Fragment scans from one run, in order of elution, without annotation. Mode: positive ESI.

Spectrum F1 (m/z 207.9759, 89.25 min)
158.0421 (1);
166.0859 (4);
190.1232 (1);
190.1583 (2);
203.8999 (1);
207.9756 (100)

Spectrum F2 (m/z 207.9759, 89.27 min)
71.0934 (11);
109.0706 (9);
110.8952 (32);
116.0718 (10);
125.0731 (14);
128.1055 (9);
137.1032 (8);
149.0301 (24);
152.0324 (15);
162.1863 (12);
163.2101 (12);
165.1646 (88);
166.0990 (36);
166.9133 (59);
178.8377 (28);
180.1595 (71);
190.0875 (100);
191.0276 (47)

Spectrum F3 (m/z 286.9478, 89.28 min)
93.8669 (2);
104.9919 (100);
117.9139 (3);
118.9936 (3);
177.0671 (41);
196.8143 (3);
216.1781 (3);
270.7679 (3)

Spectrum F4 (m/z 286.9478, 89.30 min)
104.9526 (100);
155.0942 (6);
161.1685 (5);
173.1452 (6);
177.0510 (17);
204.9792 (33);
209.2502 (6);
225.0750 (8);
227.0709 (17);
229.0266 (17);
241.2733 (12);
245.1769 (12);
246.0689 (5);
251.1510 (8);
259.1530 (7);
268.3267 (6);
269.1619 (59);
270.1836 (23)

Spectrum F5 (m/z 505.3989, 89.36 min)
293.2717 (9);
295.2098 (13);
379.3256 (10);
417.2925 (10);
420.0962 (16);
423.2205 (18);
427.4395 (11);
429.3156 (12);
445.3418 (32);
447.2502 (29);
448.2253 (14);
461.2759 (11);
463.2397 (11);
478.3460 (9);
487.4540 (100);
488.4070 (38);
496.7933 (19);
497.4985 (43)

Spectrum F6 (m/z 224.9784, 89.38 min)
123.0005 (8);
124.1144 (5);
127.0406 (4);
137.0507 (6);
147.0080 (4);
149.0076 (6);
161.0653 (4);
165.1189 (10);
168.1751 (4);
179.1451 (26);
183.1771 (12);
184.0394 (5);
189.0617 (11);
193.1863 (2);
197.1808 (2);
206.0982 (4);
207.1260 (100);
208.1349 (11)

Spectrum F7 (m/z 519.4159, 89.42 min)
347.2037 (13);
387.2497 (7);
434.2225 (13);
435.1795 (15);
437.0174 (28);
445.3680 (14);
447.3672 (7);
457.0945 (15);
459.4095 (26);
460.4643 (11);
461.4053 (28);
475.0310 (12);
483.5177 (14);
485.4032 (9);
489.7133 (8);
501.5078 (100);
502.5169 (31);
510.8125 (19)

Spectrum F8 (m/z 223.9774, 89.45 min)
84.0904 (9);
107.0858 (13);
110.0831 (46);
115.9523 (46);
124.0425 (82);
138.0208 (10);
147.8963 (36);
149.1315 (12);
164.0881 (100);
165.0592 (17);
167.1089 (28);
178.1392 (41);
180.2008 (10);
182.0831 (27);
187.1107 (11);
193.1234 (11);
206.1595 (84);
207.1527 (25)

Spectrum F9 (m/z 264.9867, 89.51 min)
95.0851 (1);
109.1009 (1);
221.9928 (5);
222.9765 (100);
223.9778 (77);
224.9786 (24);
247.2427 (3);
247.9723 (2);
264.9865 (85)

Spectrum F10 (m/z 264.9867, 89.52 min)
81.0388 (5);
97.1159 (4);
135.1100 (3);
137.1347 (6);
149.0586 (3);
151.1799 (6);
163.2102 (6);
173.1780 (3);
177.1653 (7);
181.0814 (5);
201.2426 (3);
205.1782 (7);
207.1224 (8);
209.1923 (5);
219.2395 (7);
223.1218 (3);
247.1790 (100);
248.2862 (5)

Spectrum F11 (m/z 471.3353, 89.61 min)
271.2606 (2);
297.0984 (1);
327.2164 (1);
383.2851 (2);
387.2537 (2);
389.0334 (1);
389.9731 (1);
397.1676 (3);
411.2627 (6);
412.2070 (2);
413.2843 (3);
426.1240 (1);
427.1590 (1);
428.2188 (1);
429.2369 (1);
453.3964 (6);
454.3320 (4);
471.3314 (100)

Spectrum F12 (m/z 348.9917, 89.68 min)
149.1118 (9);
167.0360 (7);
177.0707 (9);
195.1659 (20);
205.0769 (9);
230.1795 (10);
233.0981 (7);
281.2902 (7);
289.2212 (26);
291.0508 (34);
303.3122 (7);
305.2158 (26);
307.1916 (20);
313.2694 (8);
314.2084 (7);
331.3127 (100);
332.3435 (15);
340.9605 (7)

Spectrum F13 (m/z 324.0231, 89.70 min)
166.0764 (7);
180.1263 (21);
194.2161 (5);
196.1685 (5);
239.0301 (13);
243.2303 (8);
261.2460 (5);
264.0591 (100);
265.0217 (85);
266.0726 (16);
267.1914 (11);
280.2342 (5);
282.0826 (5);
288.3274 (9);
289.2391 (7);
305.3499 (21);
306.2677 (64);
307.1753 (42)

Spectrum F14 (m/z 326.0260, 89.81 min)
162.0168 (3);
163.0685 (3);
194.0948 (3);
195.1334 (4);
238.0467 (6);
241.0142 (9);
251.0204 (7);
252.1198 (5);
265.9781 (100);
266.9700 (47);
268.3170 (5);
280.2440 (3);
283.9781 (8);
290.3050 (6);
298.2837 (4);
307.2914 (12);
308.2368 (45);
309.1898 (15)

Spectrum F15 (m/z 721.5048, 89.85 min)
184.0851 (38);
537.5798 (14);
557.4414 (13);
575.4163 (24);
590.4088 (18);
597.6965 (26);
611.6187 (14);
633.5872 (17);
636.4490 (41);
637.3168 (62);
640.1615 (13);
661.5722 (100);
662.6002 (18);
663.4773 (77);
685.8024 (33);
703.6061 (97);
704.3184 (22);
705.0692 (16)

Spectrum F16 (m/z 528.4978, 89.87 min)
252.1642 (11);
309.1296 (13);
397.2769 (10);
441.4783 (13);
443.1481 (15);
444.3226 (11);
452.6554 (17);
455.4078 (13);
468.4487 (31);
469.3644 (18);
470.3294 (31);
471.3185 (18);
481.5557 (12);
493.3089 (14);
510.5398 (58);
511.5061 (100);
512.4894 (11);
520.1606 (19)

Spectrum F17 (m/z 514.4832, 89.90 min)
269.1139 (21);
329.2981 (25);
383.3068 (31);
396.3249 (20);
429.1216 (38);
432.2755 (41);
433.0098 (74);
441.3053 (14);
454.3678 (59);
455.2418 (25);
456.0302 (27);
457.2545 (16);
473.0788 (21);
478.9196 (19);
496.5366 (77);
497.5251 (100);
505.2375 (17);
506.2668 (32)

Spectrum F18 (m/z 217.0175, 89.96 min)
59.0542 (8);
111.0723 (13);
115.1189 (3);
125.0153 (4);
129.0124 (9);
134.9577 (3);
155.0005 (65);
157.0529 (48);
157.8969 (17);
160.0082 (4);
173.0807 (73);
173.8743 (4);
174.9925 (13);
175.8648 (4);
183.0673 (7);
189.1021 (4);
199.0944 (100);
200.0191 (11)

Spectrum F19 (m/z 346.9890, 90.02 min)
161.2056 (16);
177.1114 (26);
187.0357 (26);
205.0868 (24);
231.0448 (13);
235.1365 (31);
256.0652 (16);
257.0548 (14);
264.9918 (34);
273.1780 (14);
277.2509 (31);
287.0844 (31);
289.1835 (70);
291.2536 (14);
303.2354 (22);
305.1871 (34);
329.2414 (100);
330.1879 (20)

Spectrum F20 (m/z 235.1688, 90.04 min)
99.1033 (3);
121.0407 (3);
123.0644 (2);
125.0132 (3);
138.0549 (4);
165.1619 (2);
172.2112 (3);
174.9810 (16);
176.1840 (2);
177.1031 (11);
179.0684 (16);
189.1366 (2);
192.9586 (100);
193.9495 (7);
199.0724 (6);
217.1287 (51);
218.1720 (9);
219.2141 (2)

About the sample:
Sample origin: Homo sapiens
MS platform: LTQ Orbitrap Velos
Time: 7 hours
Method: lipidomics, positive mode
Treatment: MERS-CoV delta16 mutant infection
Material: Calu-3 2B4 cells
Data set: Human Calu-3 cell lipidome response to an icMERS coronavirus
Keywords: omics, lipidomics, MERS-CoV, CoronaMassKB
